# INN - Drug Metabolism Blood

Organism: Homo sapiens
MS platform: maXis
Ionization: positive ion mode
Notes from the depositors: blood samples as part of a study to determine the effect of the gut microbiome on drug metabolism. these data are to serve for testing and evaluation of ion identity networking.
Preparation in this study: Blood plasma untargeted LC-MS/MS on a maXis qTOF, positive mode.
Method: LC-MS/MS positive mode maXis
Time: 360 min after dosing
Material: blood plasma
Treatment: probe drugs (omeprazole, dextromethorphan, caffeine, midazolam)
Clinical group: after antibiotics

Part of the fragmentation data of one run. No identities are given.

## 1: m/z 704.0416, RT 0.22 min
**large** 644.011
**small** 232.935 / 344.871 / 474.832 / 476.866 / 602.031 / 645.006

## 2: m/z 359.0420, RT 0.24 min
**large** 359.042
**small** 80.947 / 96.921 / 112.894 / 126.973 / 132.004 / 134.018 / 138.052 / 146.017 / 172.857 / 175.049 / 187.049 / 196.862 / 199.985 / 204.025 / 226.004 / 227.008 / 227.809 / 228.025 / 231.076 / 232.889 / 243.031 / 243.067 / 244.868 / 255.024 / 257.050 / 269.045 / 270.044 / 275.002 / 287.058 / 296.870 / 297.031 / 300.938 / 301.038 / 315.053 / 323.011

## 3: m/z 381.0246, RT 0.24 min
**large** 80.947 / 203.051 / 381.024
**small** 164.926 / 196.863 / 198.867 / 199.989 / 204.051 / 206.893 / 207.014 / 254.820 / 264.854 / 269.057 / 353.040

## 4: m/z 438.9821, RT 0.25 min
**large** 403.007
**small** 80.946 / 82.944 / 196.864 / 198.860 / 254.822 / 381.017 / 396.996 / 404.010

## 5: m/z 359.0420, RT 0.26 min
**large** 359.041
**small** 104.989 / 131.010 / 132.003 / 138.055 / 146.018 / 173.029 / 174.013 / 177.024 / 178.062 / 180.902 / 181.013 / 199.988 / 204.022 / 206.042 / 226.002 / 240.957 / 250.956 / 255.029 / 257.045 / 269.045 / 270.043 / 271.056 / 272.994 / 287.059 / 288.059 / 297.047 / 301.036 / 302.035 / 315.051 / 338.876

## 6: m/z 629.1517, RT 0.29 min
**large** 337.060
**small** 315.077 / 338.062 / 629.150

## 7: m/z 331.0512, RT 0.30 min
**large** 331.050
**small** 98.919 / 124.007 / 125.109 / 125.987 / 132.983 / 150.975 / 158.099 / 162.045 / 166.960 / 169.983 / 172.026 / 181.062 / 190.038 / 201.101 / 203.051 / 207.042 / 217.080 / 223.036 / 225.053 / 243.060 / 261.076 / 271.049 / 287.053 / 287.117 / 289.025 / 289.230 / 305.057

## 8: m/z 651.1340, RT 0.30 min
**large** 315.078 / 359.043 / 651.138
**small** 269.045 / 316.083 / 360.044 / 403.000

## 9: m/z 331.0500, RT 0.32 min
**large** 331.051
**small** 128.003 / 135.006 / 139.011 / 142.038 / 162.050 / 163.060 / 181.024 / 181.061 / 183.043 / 199.068 / 200.024 / 201.054 / 205.075 / 207.043 / 213.054 / 217.082 / 219.066 / 221.066 / 225.056 / 234.981 / 243.019 / 243.063 / 251.030 / 261.066 / 262.084 / 269.046 / 286.074 / 286.890 / 287.050 / 291.923 / 295.026 / 305.068

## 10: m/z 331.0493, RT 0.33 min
**large** 331.053
**small** 127.020 / 143.995 / 150.007 / 150.975 / 152.067 / 152.971 / 154.012 / 155.050 / 164.031 / 164.927 / 170.007 / 170.054 / 174.227 / 181.061 / 194.037 / 197.059 / 199.076 / 203.055 / 207.044 / 211.113 / 217.085 / 219.041 / 225.054 / 243.056 / 251.031 / 258.288 / 259.060 / 261.073 / 287.055 / 289.030 / 305.061 / 306.066 / 307.065 / 311.054 / 323.059

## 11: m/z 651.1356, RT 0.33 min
**large** 315.079 / 359.042
**small** 316.083 / 317.085 / 360.047 / 651.133

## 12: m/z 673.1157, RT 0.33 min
**large** 315.079 / 337.061 / 381.025 / 673.116
**small** 203.054 / 203.079 / 204.027 / 219.039 / 221.058 / 255.025 / 269.055 / 279.057 / 293.094 / 316.080 / 317.082 / 327.028 / 331.060 / 333.902 / 338.065 / 359.037 / 375.026 / 418.995 / 443.002 / 454.946 / 491.024 / 492.026 / 493.022 / 494.971 / 518.927 / 578.006 / 651.126 / 671.438

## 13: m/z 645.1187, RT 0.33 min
**large** 353.028 / 645.116
**small** 160.921 / 203.054 / 315.074 / 337.068 / 354.029 / 355.032 / 371.036 / 403.001

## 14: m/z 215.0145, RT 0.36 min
**large** 215.013
**small** 100.990 / 130.054 / 132.102 / 146.995 / 165.007 / 174.993 / 175.032 / 193.008 / 196.951

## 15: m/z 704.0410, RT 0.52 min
**large** 644.011
**small** 316.256 / 325.998 / 328.785 / 359.045 / 362.866 / 380.845 / 448.986 / 500.942 / 510.883 / 517.999 / 520.729 / 569.968 / 622.033 / 636.912 / 643.959 / 645.021 / 646.030 / 647.927 / 660.798

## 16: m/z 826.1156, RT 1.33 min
**large** 622.028
**small** 161.013 / 175.032 / 188.065 / 203.042 / 205.093 / 206.101 / 249.063 / 311.947 / 351.965 / 540.022 / 597.477 / 621.654 / 623.033 / 643.995 / 705.993 / 711.671 / 763.017 / 765.878 / 786.730

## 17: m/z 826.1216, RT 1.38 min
**large** 205.093 / 622.033
**small** 146.058 / 188.069 / 206.099 / 227.071 / 249.059 / 307.322 / 314.010 / 329.957 / 470.114 / 476.991 / 480.164 / 517.861 / 552.939 / 621.569 / 621.967 / 623.024 / 640.928 / 644.014 / 674.080 / 729.280 / 731.149

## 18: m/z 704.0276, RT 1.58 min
**large** 644.011 / 645.016
**small** 82.045 / 645.985

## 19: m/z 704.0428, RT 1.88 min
**large** 644.009
**small** 347.867 / 563.731 / 643.092 / 644.512 / 645.013 / 646.021 / 685.926

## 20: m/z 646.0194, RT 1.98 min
**large** 644.010

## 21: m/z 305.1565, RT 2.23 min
**large** 305.156
**small** 109.103 / 134.998 / 231.152 / 244.975 / 260.095 / 271.078 / 286.102 / 300.131

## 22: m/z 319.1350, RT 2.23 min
**large** 319.136
**small** 80.948 / 173.998 / 186.920 / 212.104 / 217.021 / 235.051 / 240.099 / 270.882 / 273.009 / 293.002 / 303.121 / 317.205

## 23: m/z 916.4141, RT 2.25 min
**large** 80.946 / 123.050 / 194.077 / 274.094 / 294.118 / 500.781 / 536.227 / 639.238 / 645.008 / 652.782 / 731.008 / 731.505 / 731.685 / 758.518 / 764.859 / 779.361 / 792.041 / 813.677 / 819.535 / 820.293 / 836.526 / 841.225 / 867.370 / 867.571 / 867.744 / 867.895 / 868.113 / 877.423 / 877.614 / 877.643 / 877.841 / 902.013 / 905.430 / 908.966 / 914.702 / 916.413

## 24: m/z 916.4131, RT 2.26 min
**large** 130.110 / 185.961 / 186.073 / 274.090 / 368.989 / 393.815 / 553.268 / 697.668 / 710.750 / 731.702 / 731.754 / 758.360 / 765.269 / 793.811 / 814.840 / 819.054 / 819.216 / 819.672 / 819.712 / 822.718 / 822.859 / 836.995 / 837.705 / 840.547 / 861.757 / 867.391 / 867.709 / 868.066 / 868.245 / 877.214 / 877.827 / 887.736 / 890.197 / 908.181 / 909.410 / 909.636

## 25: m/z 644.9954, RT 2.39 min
**large** 200.982 / 317.093 / 338.996 / 353.951 / 354.912 / 391.744 / 401.249 / 434.769 / 438.034 / 482.795 / 483.063 / 484.801 / 490.597 / 527.999 / 557.101 / 596.904 / 614.695

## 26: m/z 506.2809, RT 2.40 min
**large** 506.283
**small** 84.081 / 86.099 / 114.092 / 130.063 / 130.104 / 131.080 / 133.085 / 159.090 / 168.076 / 170.061 / 171.045 / 175.072 / 216.131 / 218.088 / 238.126 / 246.106 / 271.178 / 295.164 / 303.167 / 306.126 / 400.243 / 404.873 / 407.996 / 420.012 / 430.269 / 447.247 / 459.924 / 473.298 / 481.506 / 482.259 / 488.330 / 491.781 / 496.596 / 500.317 / 501.834

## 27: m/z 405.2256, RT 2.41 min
**large** 86.096 / 288.203
**small** 131.078 / 147.074 / 170.061 / 173.129 / 174.131 / 175.123 / 201.131 / 229.152 / 271.117 / 309.190 / 344.686 / 350.180 / 358.845 / 367.239 / 395.218 / 401.287 / 402.285

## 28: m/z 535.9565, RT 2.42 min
**large** 175.108 / 190.094 / 218.859 / 224.142 / 229.169 / 230.989 / 238.128 / 254.151 / 294.157 / 300.807 / 309.191 / 319.162 / 326.909 / 342.978 / 352.185 / 380.705 / 395.207 / 398.894 / 410.977 / 437.953 / 442.748 / 460.989 / 467.236 / 476.798 / 503.688 / 516.308 / 529.456 / 529.765 / 533.159 / 534.271

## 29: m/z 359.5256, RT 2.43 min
**large** 120.079 / 175.117
**small** 121.083 / 141.066 / 197.007 / 209.138 / 210.118 / 211.105 / 217.140 / 219.137 / 227.109 / 229.099 / 237.132 / 254.160 / 265.125 / 280.168 / 287.147 / 290.149 / 305.156 / 307.144 / 308.158 / 318.163 / 318.985 / 322.196 / 323.179 / 329.669 / 330.162 / 333.147 / 340.687 / 353.856 / 354.191 / 354.216

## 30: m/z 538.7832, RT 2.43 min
**large** 538.784
**small** 130.070 / 133.093 / 157.105 / 175.116 / 263.811 / 305.179 / 309.181 / 329.668 / 334.855 / 358.778 / 372.056 / 372.833 / 379.251 / 387.161 / 395.216 / 404.880 / 417.966 / 420.870 / 424.939 / 443.101 / 457.211 / 465.437 / 468.877 / 479.221 / 506.250 / 529.785 / 530.267 / 532.754 / 535.960 / 535.993 / 536.291

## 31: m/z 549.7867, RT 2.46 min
**large** 549.787
**small** 110.070 / 111.073 / 112.089 / 138.067 / 158.091 / 159.090 / 165.080 / 169.077 / 170.060 / 175.117 / 199.076 / 216.104 / 228.096 / 278.131 / 279.146 / 288.136 / 295.816 / 296.150 / 300.907 / 306.122 / 316.132 / 324.143 / 325.142 / 330.128 / 339.127 / 359.191 / 424.995 / 435.168 / 453.191 / 476.759 / 526.204 / 532.579 / 537.532 / 540.219 / 540.780

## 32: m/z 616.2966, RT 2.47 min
**large** 82.943 / 168.970 / 211.896 / 227.926 / 228.975 / 246.915 / 250.927 / 274.926 / 292.937 / 311.025 / 311.943 / 315.988 / 329.948 / 331.949 / 351.974 / 391.967 / 393.965 / 411.022 / 413.975 / 420.987 / 443.004 / 446.886 / 477.989 / 478.265 / 495.093 / 525.981 / 529.346 / 537.979 / 540.008 / 542.219 / 557.993 / 558.014 / 596.224 / 610.283 / 611.610 / 612.115

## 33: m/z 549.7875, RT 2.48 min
**large** 549.786
**small** 86.095 / 110.070 / 111.068 / 132.080 / 155.082 / 158.085 / 159.090 / 165.077 / 169.073 / 175.114 / 195.084 / 201.124 / 217.085 / 246.100 / 246.120 / 271.176 / 272.013 / 279.122 / 296.147 / 297.155 / 324.147 / 325.141 / 326.105 / 347.156 / 403.163 / 409.207 / 435.187 / 453.205 / 462.725 / 481.261 / 488.241 / 505.893 / 541.288 / 542.813 / 548.062

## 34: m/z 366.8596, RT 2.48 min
**large** 110.070 / 175.119 / 271.175 / 288.201 / 296.147
**small** 99.052 / 111.072 / 121.036 / 156.111 / 158.098 / 159.093 / 173.127 / 192.070 / 195.087 / 201.116 / 222.942 / 245.159 / 257.073 / 272.175 / 279.121 / 289.137 / 289.197 / 297.153 / 325.149 / 337.163 / 341.158 / 342.889 / 348.856 / 355.183 / 360.856

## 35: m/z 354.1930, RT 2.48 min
**large** 120.080 / 210.121 / 254.160 / 322.182
**small** 112.087 / 116.065 / 118.144 / 155.078 / 175.114 / 190.096 / 194.127 / 194.148 / 195.118 / 211.117 / 217.135 / 236.111 / 237.129 / 242.128 / 245.130 / 249.134 / 251.007 / 255.033 / 264.158 / 273.142 / 293.016 / 305.161 / 321.673 / 326.993 / 333.179 / 348.192 / 351.204

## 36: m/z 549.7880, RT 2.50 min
**large** 110.070 / 549.788
**small** 111.073 / 138.068 / 159.088 / 165.078 / 169.074 / 171.077 / 201.119 / 246.113 / 271.110 / 288.202 / 296.145 / 297.141 / 299.107 / 321.113 / 322.182 / 324.143 / 356.871 / 357.135 / 361.968 / 366.128 / 373.004 / 395.018 / 401.974 / 424.796 / 434.024 / 434.200 / 456.934 / 471.218 / 472.965 / 498.939 / 508.966 / 541.283 / 547.189 / 548.072

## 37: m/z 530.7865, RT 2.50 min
**large** 530.785
**small** 151.060 / 159.097 / 196.900 / 220.108 / 237.136 / 285.125 / 332.161 / 344.981 / 359.204 / 372.217 / 375.000 / 377.214 / 402.207 / 427.179 / 436.924 / 440.958 / 449.865 / 452.741 / 454.867 / 466.937 / 489.255 / 522.275

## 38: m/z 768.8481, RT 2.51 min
**large** 645.327 / 768.847
**small** 135.006 / 166.941 / 175.119 / 187.068 / 188.076 / 210.082 / 244.091 / 247.091 / 274.101 / 295.097 / 309.117 / 313.113 / 371.125 / 428.151 / 432.165 / 434.210 / 445.246 / 446.148 / 446.259 / 447.264 / 456.033 / 460.166 / 517.182 / 573.915 / 574.300 / 575.296 / 611.058 / 615.284 / 632.209 / 672.287 / 757.039 / 758.410 / 759.419 / 766.079

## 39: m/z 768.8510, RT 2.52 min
**large** 768.848
**small** 102.055 / 145.053 / 175.118 / 187.074 / 197.052 / 242.078 / 244.079 / 274.101 / 313.104 / 327.127 / 359.155 / 375.017 / 389.144 / 397.135 / 412.132 / 443.132 / 445.255 / 460.173 / 514.720 / 574.297 / 575.287 / 614.201 / 627.331 / 632.236 / 644.008 / 645.336 / 646.336 / 653.102 / 675.819 / 676.319 / 751.346 / 758.420 / 761.272 / 766.550 / 766.718

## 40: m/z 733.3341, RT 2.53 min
**large** 645.335 / 733.328
**small** 83.025 / 135.000 / 143.057 / 157.060 / 172.036 / 182.081 / 183.080 / 185.056 / 187.073 / 198.089 / 240.096 / 242.077 / 244.099 / 255.129 / 262.932 / 274.104 / 283.119 / 302.094 / 382.131 / 382.167 / 383.119 / 385.710 / 389.132 / 445.255 / 525.160 / 543.169 / 553.733 / 573.280 / 574.296 / 578.795 / 646.330 / 709.137 / 714.350 / 724.836
